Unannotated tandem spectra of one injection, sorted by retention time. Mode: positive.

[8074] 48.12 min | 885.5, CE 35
723.3 / 1.00
866.5 / 0.72
867.5 / 0.38
415.2 / 0.37
271.2 / 0.18
577.4 / 0.13
253.2 / 0.12
397.2 / 0.12
576.8 / 0.05
379.3 / 0.05
849.2 / 0.05
579.2 / 0.05
721.6 / 0.04
739.5 / 0.03
396.3 / 0.03
738.6 / 0.03
378.7 / 0.02
433.2 / 0.02
705.3 / 0.02
559.3 / 0.02

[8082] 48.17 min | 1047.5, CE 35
415.2 / 1.00
416.2 / 0.58
397.3 / 0.23
577.2 / 0.22
578.2 / 0.16
398.3 / 0.12
886.2 / 0.07
723.3 / 0.06
885.3 / 0.06
724.2 / 0.05
559.3 / 0.04
560.3 / 0.04
379.3 / 0.03
309.0 / 0.03
722.4 / 0.03
396.7 / 0.03
1012.4 / 0.03
740.3 / 0.02
541.3 / 0.02
884.3 / 0.02
739.2 / 0.02
413.3 / 0.02
868.2 / 0.02
417.2 / 0.02

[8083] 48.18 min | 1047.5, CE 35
415.3 / 1.00
416.3 / 0.72
887.0 / 0.47
417.4 / 0.27
1031.6 / 0.20
997.2 / 0.20
678.7 / 0.18
577.2 / 0.16
999.2 / 0.14
723.1 / 0.13
724.3 / 0.13
397.5 / 0.13
545.5 / 0.12
1030.6 / 0.12
676.3 / 0.11
578.4 / 0.10
579.3 / 0.10
1002.5 / 0.09
917.5 / 0.09
910.0 / 0.08
1017.4 / 0.08
974.4 / 0.08
856.3 / 0.07
559.4 / 0.06
687.1 / 0.06
856.9 / 0.06
725.4 / 0.06
309.1 / 0.05

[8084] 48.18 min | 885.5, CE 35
723.4 / 1.00
415.4 / 0.39
866.5 / 0.23
577.3 / 0.18
271.1 / 0.18
397.2 / 0.16
867.6 / 0.11
722.8 / 0.10
253.2 / 0.07
559.3 / 0.05
579.2 / 0.05
849.5 / 0.05
739.3 / 0.04
379.4 / 0.04
705.2 / 0.04
414.8 / 0.03
433.3 / 0.03
687.4 / 0.02
283.3 / 0.02
831.3 / 0.02

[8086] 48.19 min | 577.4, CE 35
415.2 / 1.00
271.1 / 0.43
253.2 / 0.08
558.4 / 0.06
559.3 / 0.05
283.3 / 0.02
397.3 / 0.02
541.4 / 0.02

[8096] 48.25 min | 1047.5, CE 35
415.3 / 1.00
416.2 / 0.70
417.3 / 0.46
579.5 / 0.30
1030.9 / 0.29
577.8 / 0.25
397.5 / 0.19
887.4 / 0.19
725.4 / 0.13
434.2 / 0.13
886.5 / 0.12
857.3 / 0.10
688.3 / 0.10
724.4 / 0.09
829.5 / 0.09
560.5 / 0.08
411.4 / 0.08
457.4 / 0.08
379.4 / 0.08
557.1 / 0.08
1002.2 / 0.07
543.3 / 0.07
869.1 / 0.07
1002.9 / 0.06
885.4 / 0.05
602.2 / 0.05
544.3 / 0.05
986.5 / 0.05

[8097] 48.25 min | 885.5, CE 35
723.3 / 1.00
866.4 / 0.36
415.4 / 0.28
867.4 / 0.21
577.4 / 0.15
397.3 / 0.14
271.2 / 0.12
253.1 / 0.09
414.6 / 0.04
849.3 / 0.04
579.2 / 0.04
739.3 / 0.03
576.2 / 0.03
704.9 / 0.03
379.2 / 0.03
525.5 / 0.03
738.4 / 0.02
559.3 / 0.02

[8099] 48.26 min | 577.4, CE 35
415.3 / 1.00
271.2 / 0.42
253.3 / 0.07
558.4 / 0.07
559.3 / 0.05
541.3 / 0.02

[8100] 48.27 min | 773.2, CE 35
319.0 / 1.00
293.1 / 0.64
754.3 / 0.58
755.3 / 0.32
610.4 / 0.27
578.4 / 0.20
404.2 / 0.15
402.4 / 0.13
481.0 / 0.12
611.2 / 0.12
592.9 / 0.12
618.4 / 0.11
600.5 / 0.09
577.7 / 0.09
397.4 / 0.08
456.1 / 0.08
368.9 / 0.07
455.1 / 0.06
303.2 / 0.06
275.0 / 0.06
523.3 / 0.05
420.3 / 0.05
728.2 / 0.05
692.1 / 0.05
268.1 / 0.04
682.4 / 0.04
747.2 / 0.04
254.2 / 0.04

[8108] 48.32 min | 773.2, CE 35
319.0 / 1.00
293.0 / 0.60
481.1 / 0.13
755.3 / 0.07
754.4 / 0.06
275.0 / 0.05
610.6 / 0.04
257.1 / 0.03
361.0 / 0.03
578.3 / 0.02

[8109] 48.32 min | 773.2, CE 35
319.0 / 1.00
320.2 / 0.75
755.4 / 0.65
756.4 / 0.61
293.0 / 0.59
294.1 / 0.37
482.4 / 0.30
692.7 / 0.28
759.5 / 0.28
610.9 / 0.20
663.4 / 0.18
628.6 / 0.16
593.3 / 0.16
601.4 / 0.15
611.5 / 0.14
723.2 / 0.13
619.4 / 0.12
636.1 / 0.12
612.3 / 0.12
618.5 / 0.12
481.1 / 0.11
741.4 / 0.11
550.2 / 0.10
719.4 / 0.10
273.0 / 0.09
735.4 / 0.09
579.0 / 0.09
659.9 / 0.09

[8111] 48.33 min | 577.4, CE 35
415.3 / 1.00
271.1 / 0.43
558.4 / 0.12
253.2 / 0.08
559.4 / 0.07
385.0 / 0.04
541.3 / 0.03

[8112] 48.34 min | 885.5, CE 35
867.5 / 1.00
724.3 / 0.99
723.5 / 0.57
415.3 / 0.38
416.3 / 0.36
868.5 / 0.29
578.4 / 0.24
271.1 / 0.17
397.2 / 0.15
253.5 / 0.15
398.3 / 0.12
272.4 / 0.11
577.4 / 0.09
850.4 / 0.06
579.4 / 0.05
396.3 / 0.05
706.3 / 0.04
688.3 / 0.04
739.9 / 0.03
562.1 / 0.03
580.3 / 0.03
713.3 / 0.03
861.4 / 0.03
812.2 / 0.03
379.5 / 0.03
616.5 / 0.03
719.4 / 0.02
560.4 / 0.02

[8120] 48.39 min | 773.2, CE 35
319.1 / 1.00
293.0 / 0.64
481.1 / 0.18
275.0 / 0.07
755.2 / 0.05
256.9 / 0.05
754.5 / 0.04
523.0 / 0.03
611.2 / 0.03
361.1 / 0.03

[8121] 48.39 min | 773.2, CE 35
319.0 / 1.00
293.0 / 0.59
481.0 / 0.16
274.9 / 0.06
610.8 / 0.04
755.2 / 0.03
257.0 / 0.03

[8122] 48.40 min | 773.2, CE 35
319.1 / 1.00
320.1 / 0.85
321.0 / 0.83
293.0 / 0.64
294.0 / 0.58
757.1 / 0.49
482.0 / 0.25
671.3 / 0.23
276.0 / 0.19
760.1 / 0.16
483.0 / 0.15
756.3 / 0.13
743.3 / 0.13
613.3 / 0.11
294.9 / 0.11
628.5 / 0.09
323.9 / 0.09
582.4 / 0.08
466.9 / 0.08
455.2 / 0.08
525.0 / 0.07
585.7 / 0.06
230.9 / 0.06
302.9 / 0.06
367.3 / 0.06
530.8 / 0.06
274.9 / 0.06
481.1 / 0.05

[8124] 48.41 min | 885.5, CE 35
724.3 / 1.00
867.5 / 0.91
723.2 / 0.48
868.5 / 0.40
416.4 / 0.26
415.5 / 0.23
271.1 / 0.17
397.4 / 0.17
578.4 / 0.15
577.3 / 0.10
398.3 / 0.10
544.3 / 0.07
254.2 / 0.06
739.8 / 0.06
850.7 / 0.05
253.3 / 0.05
659.0 / 0.05
272.3 / 0.05
821.4 / 0.04
284.1 / 0.04
797.0 / 0.04
580.2 / 0.03
575.3 / 0.03
414.7 / 0.03
579.3 / 0.03
379.3 / 0.03
607.8 / 0.03
561.3 / 0.03

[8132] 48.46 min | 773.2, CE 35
319.0 / 1.00
293.0 / 0.59
481.1 / 0.17
755.1 / 0.05
275.0 / 0.05
610.9 / 0.04
257.0 / 0.04
480.5 / 0.02
231.0 / 0.02

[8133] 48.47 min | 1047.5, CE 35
415.3 / 1.00
885.3 / 0.37
397.3 / 0.21
577.5 / 0.14
576.8 / 0.13
431.1 / 0.12
723.4 / 0.12
558.8 / 0.07
739.2 / 0.06
399.1 / 0.05
413.4 / 0.05
593.1 / 0.05
1020.8 / 0.04
849.3 / 0.04
379.4 / 0.04
556.3 / 0.03
299.2 / 0.03
559.6 / 0.03
987.4 / 0.03
411.5 / 0.03
511.2 / 0.03
580.3 / 0.03
541.4 / 0.03
831.1 / 0.02
687.5 / 0.02
884.6 / 0.02
307.2 / 0.02
867.3 / 0.02

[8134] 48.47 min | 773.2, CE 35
756.7 / 1.00
293.0 / 0.56
321.1 / 0.47
320.2 / 0.44
694.3 / 0.43
744.7 / 0.41
319.2 / 0.41
481.1 / 0.39
293.9 / 0.38
667.2 / 0.30
585.3 / 0.24
463.7 / 0.24
757.6 / 0.24
707.3 / 0.22
482.1 / 0.22
743.3 / 0.21
612.2 / 0.21
729.5 / 0.20
366.1 / 0.17
695.0 / 0.16
295.1 / 0.16
274.1 / 0.15
638.2 / 0.15
711.0 / 0.14
451.1 / 0.13
600.5 / 0.13
613.3 / 0.13
419.1 / 0.13

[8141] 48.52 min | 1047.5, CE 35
415.3 / 1.00
577.3 / 0.54
885.4 / 0.37
397.2 / 0.29
884.6 / 0.24
431.2 / 0.13
975.4 / 0.12
543.2 / 0.07
592.8 / 0.07
1031.3 / 0.07
739.0 / 0.07
867.3 / 0.06
1029.5 / 0.06
723.3 / 0.05
1028.7 / 0.05
541.5 / 0.05
308.7 / 0.05
559.4 / 0.05
836.9 / 0.05
324.9 / 0.04
1011.7 / 0.04
470.8 / 0.04
525.5 / 0.04
987.2 / 0.03
573.2 / 0.03
919.3 / 0.03
741.1 / 0.03
720.9 / 0.03

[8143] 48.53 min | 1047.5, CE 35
416.3 / 1.00
415.2 / 0.45
886.2 / 0.45
432.1 / 0.29
578.2 / 0.19
417.5 / 0.13
431.2 / 0.12
559.4 / 0.11
397.0 / 0.10
577.4 / 0.10
594.0 / 0.09
855.9 / 0.09
686.6 / 0.07
464.3 / 0.07
756.4 / 0.07
810.2 / 0.07
706.5 / 0.06
1030.5 / 0.06
398.2 / 0.06
616.4 / 0.06
598.4 / 0.05
566.0 / 0.05
1016.2 / 0.05
457.2 / 0.05
885.3 / 0.05
385.4 / 0.04
869.4 / 0.04
902.5 / 0.04

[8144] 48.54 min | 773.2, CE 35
756.5 / 1.00
735.7 / 0.34
732.6 / 0.34
757.4 / 0.33
613.1 / 0.30
703.0 / 0.30
293.0 / 0.28
594.6 / 0.27
294.9 / 0.27
319.3 / 0.25
710.4 / 0.21
321.1 / 0.20
741.3 / 0.19
717.5 / 0.19
746.0 / 0.19
763.9 / 0.18
612.4 / 0.18
274.5 / 0.17
454.4 / 0.16
705.7 / 0.16
693.2 / 0.15
504.3 / 0.14
694.0 / 0.13
579.5 / 0.12
320.2 / 0.11
276.3 / 0.11
738.4 / 0.11
270.1 / 0.11

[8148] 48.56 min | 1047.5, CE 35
415.3 / 1.00
885.2 / 0.36
593.0 / 0.24
431.2 / 0.20
397.3 / 0.20
979.7 / 0.17
577.4 / 0.15
399.4 / 0.08
739.1 / 0.08
1030.1 / 0.07
870.1 / 0.07
1028.6 / 0.07
379.3 / 0.06
664.7 / 0.06
915.2 / 0.05
723.1 / 0.05
899.7 / 0.05
893.0 / 0.04
527.3 / 0.04
827.4 / 0.03
308.9 / 0.03
1011.5 / 0.03
881.8 / 0.03
417.2 / 0.03
471.3 / 0.03
986.6 / 0.03
917.3 / 0.03
616.3 / 0.02

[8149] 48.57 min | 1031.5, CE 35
871.3 / 1.00
870.4 / 0.58
416.4 / 0.28
415.6 / 0.26
578.4 / 0.22
577.4 / 0.19
417.4 / 0.17
579.2 / 0.17
414.9 / 0.15
724.8 / 0.15
1014.9 / 0.11
1019.0 / 0.10
869.3 / 0.10
398.3 / 0.09
997.4 / 0.08
521.1 / 0.08
727.0 / 0.08
960.0 / 0.07
723.0 / 0.06
726.2 / 0.06
560.5 / 0.06
887.6 / 0.05
397.5 / 0.05
853.3 / 0.05
508.7 / 0.04
706.8 / 0.04
385.0 / 0.04
476.5 / 0.03

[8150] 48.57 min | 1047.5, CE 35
886.0 / 1.00
416.3 / 0.77
415.3 / 0.77
432.3 / 0.57
1030.2 / 0.44
966.7 / 0.33
577.2 / 0.31
431.2 / 0.21
593.9 / 0.19
513.4 / 0.13
309.1 / 0.12
817.4 / 0.12
411.5 / 0.11
578.1 / 0.11
722.9 / 0.10
379.4 / 0.09
560.5 / 0.07
578.7 / 0.07
681.9 / 0.07
973.1 / 0.06
670.5 / 0.06
397.4 / 0.06
685.4 / 0.06
1023.4 / 0.06
724.5 / 0.05
413.2 / 0.04
399.2 / 0.04
470.9 / 0.04

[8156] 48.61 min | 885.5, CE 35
867.6 / 1.00
866.7 / 0.47
723.4 / 0.40
415.4 / 0.18
722.8 / 0.18
868.7 / 0.14
851.5 / 0.11
271.2 / 0.09
871.7 / 0.08
579.1 / 0.07
849.5 / 0.06
397.1 / 0.05
577.5 / 0.04
273.1 / 0.04
698.6 / 0.04
379.4 / 0.03
476.3 / 0.03
754.5 / 0.03
433.3 / 0.03
687.4 / 0.02
255.3 / 0.02

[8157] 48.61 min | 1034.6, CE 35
872.2 / 1.00
416.1 / 0.55
870.3 / 0.30
1016.6 / 0.30
397.3 / 0.19
842.4 / 0.17
1019.8 / 0.14
477.4 / 0.12
990.4 / 0.11
724.0 / 0.09
561.4 / 0.09
590.5 / 0.09
761.3 / 0.08
293.1 / 0.08
708.2 / 0.08
356.4 / 0.07
399.5 / 0.07
579.4 / 0.07
854.4 / 0.07
946.7 / 0.07
624.1 / 0.07
712.5 / 0.06
988.3 / 0.06
835.2 / 0.06
542.3 / 0.06
871.2 / 0.06
998.4 / 0.05
415.3 / 0.04

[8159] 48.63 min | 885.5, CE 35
723.3 / 1.00
724.3 / 0.31
415.2 / 0.25
577.3 / 0.15
271.1 / 0.13
397.2 / 0.11
579.2 / 0.10
867.5 / 0.09
722.6 / 0.07
253.1 / 0.06
416.2 / 0.05
578.4 / 0.05
580.3 / 0.04
433.1 / 0.03
379.2 / 0.03
868.6 / 0.03
849.3 / 0.03
255.2 / 0.03
272.2 / 0.02

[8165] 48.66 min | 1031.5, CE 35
871.4 / 1.00
870.4 / 0.80
415.4 / 0.45
578.2 / 0.37
869.3 / 0.35
579.3 / 0.19
416.3 / 0.16
725.3 / 0.16
724.4 / 0.13
1014.4 / 0.11
723.7 / 0.10
996.8 / 0.10
883.8 / 0.08
740.4 / 0.08
396.8 / 0.07
412.5 / 0.07
397.8 / 0.07
457.3 / 0.06
885.8 / 0.06
853.6 / 0.05
978.3 / 0.05
542.2 / 0.05
399.2 / 0.05
379.5 / 0.04
456.7 / 0.04
433.3 / 0.04
524.8 / 0.04
543.4 / 0.04

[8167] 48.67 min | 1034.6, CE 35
1005.7 / 1.00
1017.9 / 0.66
1017.3 / 0.63
526.1 / 0.26
871.0 / 0.24
916.4 / 0.20
610.5 / 0.18
998.5 / 0.15
842.7 / 0.13
880.4 / 0.10
870.2 / 0.08
477.1 / 0.08

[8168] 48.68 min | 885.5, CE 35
723.3 / 1.00
415.3 / 0.26
577.3 / 0.12
271.1 / 0.11
579.2 / 0.10
866.6 / 0.09
397.3 / 0.08
253.1 / 0.08
867.4 / 0.07
849.4 / 0.04
379.5 / 0.03
283.3 / 0.02

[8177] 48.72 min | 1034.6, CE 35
1016.7 / 1.00
990.7 / 0.71
798.5 / 0.62
577.2 / 0.48
872.3 / 0.40
832.2 / 0.38
833.1 / 0.34
724.5 / 0.29
418.6 / 0.24

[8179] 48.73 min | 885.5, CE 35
723.3 / 1.00
415.3 / 0.22
577.3 / 0.11
271.2 / 0.11
397.3 / 0.09
579.1 / 0.09
867.3 / 0.05
253.2 / 0.04
849.4 / 0.04
866.5 / 0.03
379.3 / 0.02

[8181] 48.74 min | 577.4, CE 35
415.3 / 1.00
271.1 / 0.48
558.5 / 0.12
253.2 / 0.10
559.4 / 0.09
283.2 / 0.03
397.5 / 0.03
541.3 / 0.02

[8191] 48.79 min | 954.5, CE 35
910.5 / 1.00
414.4 / 0.55
722.4 / 0.26
764.5 / 0.24
396.3 / 0.21
936.4 / 0.16
378.4 / 0.15
892.5 / 0.14
576.4 / 0.06
850.6 / 0.06
750.5 / 0.05
868.5 / 0.03
602.4 / 0.02
808.4 / 0.02

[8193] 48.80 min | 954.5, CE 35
910.5 / 1.00
414.4 / 0.68
911.5 / 0.57
722.4 / 0.26
396.3 / 0.24
764.5 / 0.22
378.4 / 0.18
415.4 / 0.16
936.4 / 0.14
723.5 / 0.13
892.5 / 0.12
765.5 / 0.10
937.5 / 0.09
893.6 / 0.07
850.5 / 0.06
576.4 / 0.06
397.4 / 0.06
379.4 / 0.05
750.5 / 0.04
851.6 / 0.03
868.5 / 0.03
869.6 / 0.02
602.4 / 0.02
704.5 / 0.02

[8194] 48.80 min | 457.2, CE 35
439.1 / 1.00
167.1 / 0.46
381.7 / 0.24
440.8 / 0.21
397.2 / 0.20
253.3 / 0.19
255.2 / 0.18
295.4 / 0.18
252.3 / 0.13
191.2 / 0.12

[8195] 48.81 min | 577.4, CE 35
558.4 / 1.00
415.3 / 0.55
559.5 / 0.34
271.1 / 0.24
253.1 / 0.13

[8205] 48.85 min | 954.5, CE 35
910.5 / 1.00
414.4 / 0.52
722.4 / 0.30
396.4 / 0.18
764.5 / 0.17
936.5 / 0.15
892.5 / 0.14
378.4 / 0.13
850.6 / 0.06
576.5 / 0.06
750.5 / 0.04
868.6 / 0.03
704.4 / 0.02

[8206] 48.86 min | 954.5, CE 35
910.5 / 1.00
414.4 / 0.62
911.6 / 0.59
722.5 / 0.25
396.3 / 0.23
415.5 / 0.22
764.5 / 0.18
378.4 / 0.18
936.5 / 0.16
723.5 / 0.14
892.5 / 0.14
765.5 / 0.13
893.5 / 0.11
379.4 / 0.09
937.4 / 0.09
397.4 / 0.08
576.5 / 0.07
850.6 / 0.05
750.5 / 0.05
851.4 / 0.03
577.4 / 0.03
868.5 / 0.03
751.6 / 0.02

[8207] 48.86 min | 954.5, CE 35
911.5 / 1.00
912.5 / 0.48
415.4 / 0.47
414.3 / 0.38
723.5 / 0.27
937.4 / 0.20
765.5 / 0.19
397.4 / 0.14
893.6 / 0.13
379.4 / 0.13
910.9 / 0.13
396.3 / 0.12
724.5 / 0.11
378.4 / 0.10
766.5 / 0.09
722.5 / 0.08
416.4 / 0.08
894.7 / 0.07
938.6 / 0.06
764.6 / 0.06
851.6 / 0.06
751.6 / 0.05
577.5 / 0.04
852.6 / 0.04
380.5 / 0.03
869.5 / 0.03
576.7 / 0.02
892.8 / 0.02

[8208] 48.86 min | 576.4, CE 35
558.4 / 1.00
559.4 / 0.09
253.2 / 0.08

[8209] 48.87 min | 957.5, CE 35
912.5 / 1.00
913.6 / 0.39
415.4 / 0.27
414.4 / 0.24
724.5 / 0.20
416.4 / 0.20
938.5 / 0.15
766.5 / 0.12
894.5 / 0.11
397.4 / 0.11
396.3 / 0.08
723.5 / 0.08
378.4 / 0.08
379.4 / 0.07
939.5 / 0.07
765.7 / 0.07
725.5 / 0.07
767.6 / 0.06
380.4 / 0.06
398.4 / 0.05
895.6 / 0.05
852.5 / 0.05
722.4 / 0.03
870.5 / 0.03
910.6 / 0.03
577.5 / 0.03
764.7 / 0.02
752.6 / 0.02

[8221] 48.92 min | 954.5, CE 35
910.5 / 1.00
414.3 / 0.56
722.5 / 0.30
764.5 / 0.22
396.4 / 0.18
892.5 / 0.16
936.5 / 0.16
378.3 / 0.14
850.4 / 0.07
576.4 / 0.06
750.6 / 0.05
868.6 / 0.03
376.3 / 0.03
704.5 / 0.03
808.5 / 0.02

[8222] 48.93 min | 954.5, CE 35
910.5 / 1.00
911.6 / 0.62
414.3 / 0.59
722.5 / 0.24
396.3 / 0.24
764.4 / 0.23
415.4 / 0.23
378.3 / 0.18
936.4 / 0.15
723.5 / 0.13
892.5 / 0.12
765.4 / 0.11
937.4 / 0.09
893.4 / 0.09
379.4 / 0.08
576.4 / 0.08
851.5 / 0.06
850.5 / 0.05
397.4 / 0.05
751.6 / 0.04
869.6 / 0.03
868.6 / 0.03
577.5 / 0.02
602.3 / 0.02
376.3 / 0.02

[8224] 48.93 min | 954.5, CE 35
911.4 / 1.00
912.5 / 0.37
415.4 / 0.36
414.3 / 0.31
723.5 / 0.23
765.5 / 0.18
937.5 / 0.15
893.5 / 0.14
397.3 / 0.13
396.3 / 0.11
379.4 / 0.10
378.4 / 0.09
416.4 / 0.07
722.6 / 0.07
724.5 / 0.06
894.5 / 0.06
766.6 / 0.06
938.6 / 0.05
751.3 / 0.05
764.6 / 0.05
577.5 / 0.04
851.5 / 0.04
869.5 / 0.03
852.4 / 0.03
576.4 / 0.02

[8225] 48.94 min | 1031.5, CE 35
416.1 / 1.00
578.4 / 0.77
997.8 / 0.61
970.8 / 0.47
1014.7 / 0.37

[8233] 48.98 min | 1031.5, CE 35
869.4 / 1.00
415.2 / 0.42
577.2 / 0.42
868.7 / 0.26
723.3 / 0.19
397.2 / 0.11
885.3 / 0.05
995.4 / 0.05
1013.4 / 0.05
559.5 / 0.05
541.4 / 0.04
533.3 / 0.04
561.3 / 0.04
815.5 / 0.04
706.3 / 0.03
669.0 / 0.03
411.3 / 0.03
705.3 / 0.03
525.3 / 0.03
651.3 / 0.03
764.8 / 0.02
301.2 / 0.02
379.5 / 0.02
725.1 / 0.02

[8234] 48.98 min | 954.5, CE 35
911.6 / 1.00
912.5 / 0.51
415.4 / 0.43
414.3 / 0.38
723.5 / 0.24
765.5 / 0.20
893.5 / 0.16
397.4 / 0.15
937.5 / 0.15
396.3 / 0.13
910.9 / 0.12
378.4 / 0.12
379.3 / 0.11
724.5 / 0.10
722.7 / 0.09
938.6 / 0.09
894.6 / 0.08
766.5 / 0.08
416.4 / 0.07
851.5 / 0.07
751.5 / 0.07
577.4 / 0.06
764.4 / 0.04
576.4 / 0.03
752.5 / 0.03
869.6 / 0.03
398.4 / 0.03
852.5 / 0.02

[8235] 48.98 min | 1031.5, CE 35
870.1 / 1.00
415.2 / 0.44
577.9 / 0.37
877.7 / 0.31
871.0 / 0.28
996.6 / 0.22
724.2 / 0.19
869.2 / 0.17
397.3 / 0.16
749.5 / 0.13
541.3 / 0.13
416.2 / 0.12
578.6 / 0.10
995.5 / 0.09
669.6 / 0.08
723.3 / 0.07
725.3 / 0.07
398.7 / 0.07
334.3 / 0.07
670.4 / 0.06
740.3 / 0.06
481.2 / 0.06
430.1 / 0.06
868.3 / 0.06
687.2 / 0.05
562.6 / 0.05
524.3 / 0.04
811.1 / 0.04

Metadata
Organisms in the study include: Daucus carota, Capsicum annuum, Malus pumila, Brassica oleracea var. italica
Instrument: LTQ-FT (Thermo Fisher Scientific)
Sample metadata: organism: Solanum melongena; tissue: fruit; isolate: KDRI2022_SE62_KP006
Data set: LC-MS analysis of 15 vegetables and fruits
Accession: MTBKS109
